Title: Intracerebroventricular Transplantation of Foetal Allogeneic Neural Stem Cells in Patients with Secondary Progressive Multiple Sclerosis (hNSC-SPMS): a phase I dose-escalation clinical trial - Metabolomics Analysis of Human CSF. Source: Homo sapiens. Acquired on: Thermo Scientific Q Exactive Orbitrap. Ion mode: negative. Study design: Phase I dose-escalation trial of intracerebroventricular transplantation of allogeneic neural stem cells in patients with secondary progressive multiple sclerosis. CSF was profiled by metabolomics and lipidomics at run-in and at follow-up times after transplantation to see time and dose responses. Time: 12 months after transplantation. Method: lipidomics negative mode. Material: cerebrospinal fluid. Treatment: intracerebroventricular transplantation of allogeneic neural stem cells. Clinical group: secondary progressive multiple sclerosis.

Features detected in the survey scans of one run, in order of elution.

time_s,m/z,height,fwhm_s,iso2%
231,990.8385,7.2e3,4,-
232,785.6713,1.2e5,19,-
232,535.4064,1.2e4,14,-
232,222.9885,1.1e4,8,-
232,497.1681,8.1e3,3,-
232,285.1137,6.2e3,4,-
232,188.0824,6.5e3,4,-
233,848.6674,1.6e4,20,-
233,371.1572,8.9e3,4,-
233,190.9855,8.1e3,4,-
233,786.6739,8.3e4,18,15
233,414.1588,9.8e3,14,-
233,233.1546,7.3e3,6,-
234,243.1796,8.1e3,6,-
234,188.0046,6.9e3,4,-
234,403.0005,1.4e4,25,-
234,823.6469,1.1e4,13,-
234,160.0607,8.8e3,8,-
234,1098.9583,7.4e3,4,-
235,773.6347,2.2e4,20,-
235,231.1348,2.1e4,72,-
235,156.0658,1.4e4,67,-
235,849.6691,1.2e4,14,-
235,126.0549,1.2e4,62,-
235,125.0708,8.3e3,5,-
235,220.0138,7.7e3,6,-
235,242.1398,8.6e3,14,-
235,200.1733,8.6e3,8,-
235,673.0997,7.8e3,4,-
236,270.2160,9.8e3,18,-
236,906.6616,9.7e3,9,-
236,702.3373,7.9e3,5,-
236,202.1080,1.5e4,68,-
236,365.2189,9.0e3,8,-
236,182.0928,8.1e3,8,-
236,475.3836,7.3e3,4,-
236,225.1858,6.9e3,3,-
237,159.0767,1.8e4,83,-
237,1016.8537,9.2e3,10,-
237,197.9298,8.9e3,19,-
237,204.1139,8.9e3,7,-
237,267.1718,8.8e3,21,-
237,270.2525,8.1e3,14,-
237,205.0978,8.1e3,7,-
237,822.6506,1.3e4,19,-
237,535.4113,1.2e4,4,-
237,171.0656,9.8e3,22,-
237,990.8381,8.8e3,7,-
237,191.0821,8.7e3,6,-
237,199.0973,7.5e3,7,-
237,1073.8466,7.3e3,4,-
237,161.0712,6.8e3,5,-
237,203.0591,6.7e3,6,-
237,212.9274,6.6e3,4,-
238,144.0656,3.1e4,87,-
238,227.1400,9.4e3,24,-
238,234.1249,7.6e3,3,-
238,379.0043,6.8e3,6,-
238,859.7081,1.9e4,22,-
238,524.1124,1.1e4,15,-
238,618.4852,7.9e3,4,-
238,929.7685,7.4e3,2,-
238,389.2908,9.5e3,8,-
238,279.1639,9.3e3,3,-
238,221.0489,9.1e3,11,-
238,128.0341,8.0e3,22,-
238,142.0863,7.0e3,6,-
239,223.3755,1.4e4,4,-
239,148.0506,8.5e3,7,-
239,226.1082,8.2e3,7,-
239,503.2026,1.2e4,14,-
239,956.8619,1.0e4,10,-
239,159.1018,9.4e3,11,-
239,243.1352,9.4e3,4,-
239,282.2524,8.4e3,7,-
239,231.0904,8.1e3,7,-
239,261.0295,8.0e3,9,-
240,321.0506,7.7e3,3,-
241,418.1961,1.1e4,6,-
241,177.1026,9.5e3,25,-
241,192.0772,9.2e3,6,-
241,350.9484,9.1e3,6,-
241,357.1417,9.1e3,25,-
241,187.1333,7.3e3,6,-
241,438.1772,7.2e3,4,-
241,262.1564,7.0e3,8,-
241,285.2711,9.3e3,6,-
241,245.1507,8.9e3,2,-
241,929.7683,8.2e3,2,-
242,239.1588,8.5e3,5,-
242,188.0045,8.3e3,6,-
242,643.5760,1.0e4,9,-
242,392.9658,9.9e3,7,-
242,191.0820,8.7e3,4,-
242,702.3374,8.2e3,12,-
242,455.2026,7.8e3,3,-
242,155.0704,6.6e3,3,-
243,185.0813,1.3e4,65,-
243,275.0454,1.1e4,56,-
243,567.0066,9.9e3,20,-
243,188.0824,8.4e3,10,-
243,222.9885,1.2e4,3,-
243,448.0650,9.1e3,22,-
243,378.9845,8.2e3,4,-
243,279.1638,7.6e3,4,-
243,242.1398,7.2e3,4,-
244,281.1250,1.6e4,56,-
244,204.1139,1.2e4,15,-
244,300.0264,1.1e4,12,-
244,187.1082,9.3e3,35,-
244,194.0930,9.0e3,8,-
244,234.1249,8.3e3,3,-
244,225.1858,8.1e3,6,-
244,478.2171,8.0e3,21,-
244,185.0300,7.4e3,10,-
244,232.9649,2.5e4,66,-
244,306.2007,9.6e3,12,-
244,167.0899,8.8e3,31,-
244,192.8559,8.8e3,6,-
244,188.9712,8.3e3,7,-
245,292.0618,1.3e4,38,-
245,273.9791,9.2e3,26,-
245,336.9681,8.7e3,5,-
245,226.1083,8.4e3,6,-
245,139.0502,7.8e3,5,-
245,524.1125,7.7e3,4,-
245,207.0106,1.8e4,62,-
245,371.1570,8.5e3,7,-
245,257.1760,6.6e3,4,-
245,673.0993,6.5e3,5,-
245,223.1085,9.4e3,20,-
245,177.0663,7.5e3,4,-
245,200.1733,6.7e3,3,-
246,215.0925,8.9e3,20,-
246,286.0007,7.5e3,4,-
246,245.1061,7.1e3,3,-
246,300.0442,9.9e3,19,-
246,379.0044,8.7e3,14,-
246,188.0923,7.3e3,4,-
246,243.1796,6.7e3,3,-
246,497.1680,6.3e3,3,-
247,387.0979,9.8e3,13,-
247,485.0038,9.5e3,12,-
247,373.0634,9.4e3,24,-
247,357.0143,7.3e3,3,-
247,187.1334,6.8e3,2,-
247,223.3760,1.4e4,8,-
247,234.1249,7.8e3,4,-
247,148.0506,7.7e3,2,-
248,173.0925,2.0e4,88,-
248,164.9630,1.1e4,44,-
248,250.1562,1.1e4,25,-
248,231.0905,9.9e3,12,-
248,438.1771,9.1e3,4,-
248,1098.9581,8.2e3,6,-
248,554.3470,9.3e3,7,-
248,646.1322,9.2e3,4,-
248,180.0772,7.2e3,2,-
249,375.0427,9.8e3,15,-
249,448.0650,8.2e3,3,-
249,702.5430,8.0e3,3,-
249,503.2032,9.8e3,6,-
249,191.0821,8.7e3,9,-
249,221.0489,7.2e3,3,-
250,473.2186,8.3e3,7,-
250,680.5508,7.4e3,3,-
250,259.0675,9.4e3,24,-
250,321.0507,9.0e3,5,-
250,199.0973,7.2e3,4,-
250,743.3809,7.1e3,6,-
251,195.0771,8.9e3,14,-
251,166.0978,8.9e3,25,-
251,179.0559,8.8e3,4,-
251,187.1334,7.7e3,3,-
251,413.2226,7.2e3,4,-
251,497.1679,6.9e3,4,-
252,534.3547,1.1e4,65,-
252,160.0607,8.5e3,13,-
252,167.0193,6.6e3,3,-
252,502.2090,1.1e4,2,-
252,200.1733,5.9e3,3,-
253,217.1191,1.5e4,79,-
253,253.1559,8.8e3,10,-
253,172.9934,1.0e4,20,-
253,192.0773,8.4e3,5,-
253,448.0650,8.2e3,5,-
254,189.9790,4.5e4,69,-
254,1017.8574,9.2e3,12,-
254,231.1432,8.5e3,6,-
254,242.1399,7.2e3,4,-
254,228.1110,8.2e3,2,-
254,219.1137,7.6e3,8,-
255,407.2659,4.2e4,74,-
255,142.0499,1.0e4,35,-
255,371.1572,9.6e3,4,-
255,954.8622,4.8e4,37,-
255,292.0257,1.1e4,32,-
255,468.2894,1.1e4,45,-
255,229.1444,8.8e3,25,-
255,259.1218,7.1e3,4,-
255,329.2885,5.7e4,60,-
255,312.1726,1.8e4,71,-
255,594.3760,1.2e4,36,-
255,618.4855,1.1e4,11,-
255,195.9691,1.1e4,45,-
255,347.9743,8.9e3,4,-
255,261.0295,8.9e3,8,-
255,142.0863,7.5e3,4,-
256,391.1920,9.6e3,8,-
256,159.1017,9.3e3,9,-
256,285.2710,8.4e3,4,-
256,188.9712,7.8e3,9,-
256,955.8631,2.5e4,34,-
257,300.0444,8.6e3,5,-
257,429.1244,8.2e3,9,-
257,365.1645,1.7e4,47,-
257,646.1320,1.3e4,29,-
257,408.2682,1.3e4,70,-
257,1097.9565,1.1e4,35,-
257,241.1194,1.1e4,23,-
257,481.3026,7.9e3,6,-
257,239.1588,7.5e3,2,-
257,582.3784,7.2e3,3,-
258,173.8850,2.1e4,51,-
258,365.2190,1.4e4,47,-
258,989.8353,1.2e4,35,-
258,1016.8545,1.1e4,20,-
258,220.0138,9.6e3,24,-
258,953.8593,6.4e4,38,-
258,441.0180,1.0e4,2,-
258,179.0559,8.0e3,4,-
259,278.1882,1.6e4,58,-
259,702.5433,9.7e3,5,-
259,200.1734,9.3e3,6,-
259,188.0045,8.1e3,3,-
259,490.2542,7.4e3,3,-
259,305.1978,8.4e4,64,-
259,154.9329,1.7e4,31,-
259,309.1747,1.5e4,62,-
259,990.8380,1.1e4,16,-
259,472.3026,9.3e3,10,-
259,172.9934,8.2e3,5,-
259,203.0591,7.3e3,2,-
260,182.9295,1.2e5,61,-
260,239.0767,5.0e4,72,-
260,1028.8993,1.5e4,41,-
260,159.9045,7.4e3,6,-
260,512.3620,8.0e3,4,-
260,1073.8455,7.6e3,4,-
261,447.1347,2.0e4,64,-
261,548.4251,1.3e4,54,-
261,330.2919,1.2e4,51,-
261,209.0851,1.2e4,62,-
261,605.4468,8.9e3,4,-
261,214.1892,7.8e3,5,-
261,208.9499,2.7e4,89,-
261,443.2428,1.6e4,61,-
261,306.2009,1.3e4,23,-
261,394.9818,1.2e4,15,-
261,473.2187,1.2e4,22,-
261,520.3925,9.1e3,19,-
261,582.9807,9.0e3,3,-
261,615.2969,8.8e3,9,-
261,270.2525,8.6e3,18,-
261,160.0970,7.1e3,3,-
261,198.9072,5.3e4,58,-
261,467.2870,3.0e4,73,-
261,397.2448,1.7e4,30,-
261,649.0102,1.5e4,27,-
261,321.0507,1.3e4,11,-
261,237.9503,1.2e4,31,-
261,300.0440,1.1e4,2,-
261,373.0625,1.1e4,2,-
261,279.1638,8.6e3,17,-
262,471.3004,2.1e4,31,-
262,391.3170,1.4e4,48,-
262,170.9104,1.3e4,44,-
262,454.2089,1.1e4,17,-
262,238.9482,7.6e3,5,-
262,210.9310,3.0e4,29,-
262,305.2160,2.0e4,63,-
262,535.4064,1.7e4,43,-
262,307.1949,1.2e4,57,-
262,166.8344,1.1e4,11,-
262,441.2537,1.0e4,9,-
262,490.2539,9.9e3,15,-
262,207.1387,8.2e3,8,-
263,1029.8994,8.3e3,4,-
263,359.1504,8.2e3,4,-
263,762.3947,8.1e3,4,-
263,325.1847,8.6e4,66,-
263,243.8995,6.6e4,28,-
263,184.9267,5.4e4,63,-
263,139.0060,4.2e4,65,-
263,155.9102,3.7e4,56,-
263,164.8389,2.2e4,44,-
263,485.0040,2.1e4,28,-
263,343.1919,2.1e4,52,-
263,191.8577,1.9e4,44,-
263,320.9982,1.4e4,32,-
263,375.0427,1.1e4,10,-
263,643.5764,9.2e3,5,-
263,441.0182,9.1e3,6,-
263,301.0243,9.0e3,9,-
263,433.1212,9.0e3,5,-
263,169.0862,8.9e3,9,-
263,284.0308,8.4e3,9,-
263,243.0535,7.3e3,4,-
264,417.1925,5.2e4,34,-
264,179.9549,3.6e4,33,-
264,223.3755,1.9e4,21,-
264,572.1126,1.9e4,28,-
264,168.9133,1.8e4,30,-
264,265.9474,1.5e4,35,-
264,290.9695,1.2e4,23,-
264,618.4852,9.4e3,6,-
264,501.2056,3.8e4,31,-
264,171.8879,3.0e4,57,-
264,417.3228,2.4e4,27,-
264,705.5721,1.3e4,28,-
264,859.7080,1.1e4,12,-
264,731.0133,1.0e4,19,-
264,425.0542,1.0e4,4,-
264,275.0454,7.7e3,5,-
264,526.2533,6.5e4,64,-
264,387.0268,5.7e4,33,-
264,375.2940,2.5e4,30,-
264,455.1657,1.4e4,61,-
264,633.0361,1.3e4,26,-
264,193.8537,1.1e4,27,-
264,702.3372,1.0e4,14,-
264,183.1021,9.8e3,46,-
264,448.0648,8.9e3,8,-
264,206.0933,8.2e3,9,-
265,339.2004,4.8e4,66,-
265,157.9074,3.2e4,56,-
265,222.9520,2.3e4,50,-
265,152.9357,2.1e4,33,-
265,326.1882,1.9e4,53,-
265,192.8559,1.5e4,32,-
265,150.0550,8.3e3,6,-
265,162.0188,7.2e3,5,-
265,279.0397,1.8e4,43,-
265,218.8762,1.4e4,34,-
265,478.2172,1.2e4,29,-
265,282.2523,1.0e4,17,-
265,449.0985,9.8e3,8,-
265,205.0005,8.7e3,14,-
266,288.0311,7.9e4,60,-
266,1027.8964,1.8e4,38,-
266,285.2711,1.1e4,21,-
266,156.9900,1.0e4,12,-
266,199.0973,9.5e3,7,-
266,311.1692,9.1e4,69,-
266,165.8366,4.4e4,53,-
266,206.9742,3.8e4,32,-
266,573.1096,2.5e4,31,-
266,293.1802,2.4e4,59,-
266,212.9274,1.6e4,30,-
266,165.0581,1.6e4,42,-
266,137.0266,1.5e4,88,-
266,352.9446,9.3e3,3,-
267,413.1552,5.3e4,47,-
267,163.8395,3.9e4,51,-
267,387.0978,1.1e4,25,-
267,245.9839,1.1e4,18,-
267,292.0619,1.0e4,15,-
267,340.2036,1.0e4,22,-
267,212.9476,8.9e3,6,-
267,347.9741,8.7e3,5,-
267,200.9041,1.9e4,53,-
267,647.1301,1.4e4,73,-
267,173.0813,9.5e3,6,-
267,243.1796,8.6e3,17,-
267,196.0975,8.5e3,6,-
268,211.9291,2.7e4,29,-
268,162.8416,2.3e4,46,-
268,228.1109,9.4e3,5,-
268,292.2037,1.3e4,60,-
268,142.0192,9.8e3,14,-
268,441.2536,9.3e3,5,-
268,683.3232,9.0e3,8,-
268,429.1243,8.7e3,4,-
268,199.0458,7.7e3,4,-
268,227.9731,9.1e3,14,-
268,215.0925,8.6e3,10,-
269,478.2533,7.6e4,60,-
269,263.9502,4.3e4,29,-
269,222.6793,1.5e4,4,-
269,299.2593,1.5e4,48,-
269,413.2224,1.0e4,11,-
269,337.9454,9.0e3,7,-
269,187.1082,8.0e3,7,-
269,673.0993,7.9e3,6,-
269,250.1564,7.4e3,4,-
269,261.0295,7.1e3,4,-
269,181.0534,1.5e4,32,-
269,501.0878,1.4e4,44,-
269,502.2088,1.3e4,25,-
269,773.6344,1.1e4,12,-
